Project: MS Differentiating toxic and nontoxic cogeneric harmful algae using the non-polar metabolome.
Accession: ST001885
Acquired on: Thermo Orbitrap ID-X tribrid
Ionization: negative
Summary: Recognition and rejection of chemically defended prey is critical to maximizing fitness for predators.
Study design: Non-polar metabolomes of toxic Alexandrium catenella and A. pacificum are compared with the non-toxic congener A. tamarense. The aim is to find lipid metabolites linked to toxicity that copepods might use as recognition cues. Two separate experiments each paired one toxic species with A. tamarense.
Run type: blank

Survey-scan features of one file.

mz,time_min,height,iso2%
336.859,0.05,2.8e5,-
215.869,0.12,1.6e5,-
170.833,0.24,2.0e5,-
172.830,0.24,1.3e5,-
168.836,0.37,1.2e5,-
197.808,0.69,1.4e7,-
195.811,0.69,1.1e7,-
199.805,0.69,6.1e6,-
201.802,0.69,1.5e6,-
205.840,0.69,7.4e5,-
207.837,0.69,7.4e5,-
257.820,0.69,3.9e5,-
255.823,0.69,3.7e5,-
339.916,0.69,2.9e5,-
341.913,0.69,2.8e5,-
209.834,0.69,2.5e5,-
157.863,0.69,1.9e5,-
160.842,0.70,3.4e6,-
162.839,0.70,3.3e6,33
153.869,0.70,6.4e5,-
155.866,0.70,4.9e5,-
158.847,0.70,1.9e5,-
272.960,0.72,4.8e6,4
311.861,0.72,2.4e5,-
939.642,0.72,1.4e5,-
227.967,0.72,1.2e5,-
266.925,0.73,6.2e5,7
434.869,0.73,4.3e5,-
493.890,0.73,4.1e5,-
713.474,0.73,3.4e5,41
222.815,0.73,2.9e5,-
371.877,0.73,2.5e5,-
408.934,0.73,2.4e5,-
372.873,0.73,1.8e5,-
424.840,0.73,1.7e5,-
338.792,0.73,1.6e5,-
530.790,0.73,1.6e5,-
428.835,0.73,1.3e5,-
216.052,0.73,1.3e5,-
606.868,0.73,1.2e5,-
349.905,0.73,1.2e5,-
252.902,0.74,8.5e6,96
262.931,0.74,6.0e6,62
244.870,0.74,5.7e6,49
242.873,0.74,4.4e6,2
256.896,0.74,2.7e6,12
366.881,0.74,2.3e6,99
234.841,0.74,2.1e6,66
263.931,0.74,1.6e6,42
216.937,0.74,1.5e6,45
312.857,0.74,1.3e6,40
320.889,0.74,1.3e6,84
482.860,0.74,1.2e6,46
472.831,0.74,1.0e6,54
490.892,0.74,9.6e5,85
340.946,0.74,8.4e5,27
279.921,0.74,8.2e5,46
444.898,0.74,6.8e5,74
470.834,0.74,6.4e5,-
500.920,0.74,5.6e5,-
248.865,0.74,5.5e5,-
462.802,0.74,5.0e5,74
247.868,0.74,4.7e5,-
224.812,0.74,4.6e5,65
233.845,0.74,4.4e5,-
586.810,0.74,4.2e5,79
302.828,0.74,3.7e5,73
331.918,0.74,3.6e5,-
238.835,0.74,3.6e5,20
350.818,0.74,3.2e5,-
313.858,0.74,3.2e5,-
502.918,0.74,3.1e5,-
460.805,0.74,3.0e5,-
584.813,0.74,2.9e5,-
494.886,0.74,2.5e5,20
597.840,0.74,2.2e5,-
454.770,0.74,2.2e5,57
341.947,0.74,2.2e5,-
598.837,0.74,1.9e5,36
466.797,0.74,1.9e5,23
452.773,0.74,1.9e5,-
585.814,0.74,1.9e5,-
217.938,0.74,1.8e5,-
318.735,0.74,1.8e5,-
595.843,0.74,1.7e5,-
442.744,0.74,1.7e5,-
340.789,0.74,1.6e5,-
540.819,0.74,1.6e5,-
378.847,0.74,1.6e5,-
574.784,0.74,1.5e5,-
228.807,0.74,1.5e5,-
298.849,0.74,1.5e5,-
504.855,0.74,1.4e5,-
334.912,0.74,1.4e5,-
502.857,0.74,1.4e5,-
453.774,0.74,1.3e5,-
152.973,0.74,1.3e5,-
352.815,0.74,1.3e5,-
464.894,0.74,1.3e5,-
542.816,0.74,1.2e5,-
512.886,0.74,1.2e5,79
376.910,0.75,2.7e6,72
253.903,0.75,2.2e6,82
232.844,0.75,1.4e6,-
330.917,0.75,1.3e6,58
243.874,0.75,1.2e6,103
310.860,0.75,9.9e5,-
480.863,0.75,9.8e5,-
358.850,0.75,7.6e5,56
356.852,0.75,6.3e5,-
380.905,0.75,5.4e5,12
436.867,0.75,4.5e5,36
348.821,0.75,4.4e5,-
257.897,0.75,4.0e5,11
454.927,0.75,3.6e5,39
596.839,0.75,3.3e5,-
576.781,0.75,3.0e5,59
346.824,0.75,2.8e5,-
558.878,0.75,2.8e5,59
300.831,0.75,2.7e5,-
320.732,0.75,2.4e5,68
594.842,0.75,2.3e5,-
548.851,0.75,1.9e5,100
349.822,0.75,1.8e5,-
532.787,0.75,1.7e5,36
444.741,0.75,1.6e5,-
288.820,0.75,1.5e5,-
448.893,0.75,1.5e5,-
416.809,0.75,1.5e5,-
566.753,0.75,1.4e5,75
494.826,0.75,1.3e5,63
579.780,0.75,1.3e5,-
351.819,0.75,1.3e5,-
286.822,0.75,1.3e5,-
347.824,0.75,1.2e5,-
386.939,0.76,1.7e6,44
370.876,0.76,8.7e5,-
155.911,0.76,5.7e5,-
324.883,0.76,3.3e5,17
269.892,0.76,3.0e5,92
426.838,0.76,2.8e5,-
388.876,0.76,2.5e5,82
380.844,0.76,2.3e5,43
476.826,0.76,2.1e5,-
435.870,0.76,1.6e5,-
339.876,0.76,1.4e5,-
604.871,0.76,1.3e5,-
590.805,0.76,1.3e5,-
163.002,0.76,1.2e5,-
226.966,0.77,7.8e5,-
206.908,0.77,5.0e5,70
398.905,0.77,3.1e5,63
289.949,0.77,3.0e5,-
347.907,0.77,2.5e5,-
323.886,0.77,2.4e5,-
501.921,0.77,2.3e5,-
294.953,0.77,2.3e5,-
333.915,0.77,1.4e5,-
273.960,0.78,1.3e6,17
157.908,0.78,4.0e5,21
284.925,0.78,3.7e5,44
182.930,0.78,2.9e5,-
173.030,0.78,2.3e5,17
233.928,0.78,2.3e5,-
165.940,0.78,1.9e5,-
243.957,0.78,1.7e5,-
357.936,0.78,1.4e5,33
337.879,0.78,1.4e5,-
274.957,0.80,1.4e6,-
158.978,0.81,5.9e6,15
159.979,0.81,7.5e5,7
166.833,0.84,1.2e5,-
160.842,0.85,3.0e6,100
164.836,0.85,9.6e5,-
723.503,0.85,4.5e5,9
497.335,0.85,1.9e5,-
158.847,0.85,1.7e5,-
197.808,0.86,7.7e6,47
195.811,0.86,6.0e6,-
201.802,0.86,8.0e5,-
153.868,0.86,5.4e5,-
155.866,0.86,4.6e5,-
193.816,0.86,3.4e5,-
273.828,0.86,2.3e5,-
275.824,0.86,2.3e5,-
226.979,0.86,1.8e5,-
231.885,0.86,1.3e5,-
178.815,0.86,1.2e5,-
277.908,0.87,3.9e5,-
288.937,0.87,1.5e5,-
157.863,0.87,1.5e5,-
271.167,0.87,1.3e5,-
164.839,0.87,1.2e5,-
205.840,0.88,1.0e6,-
169.834,0.88,2.7e5,-
167.836,0.88,2.4e5,-
162.842,0.88,1.4e5,-
165.837,0.89,1.4e6,-
163.840,0.89,1.4e6,-
167.834,0.89,5.0e5,-
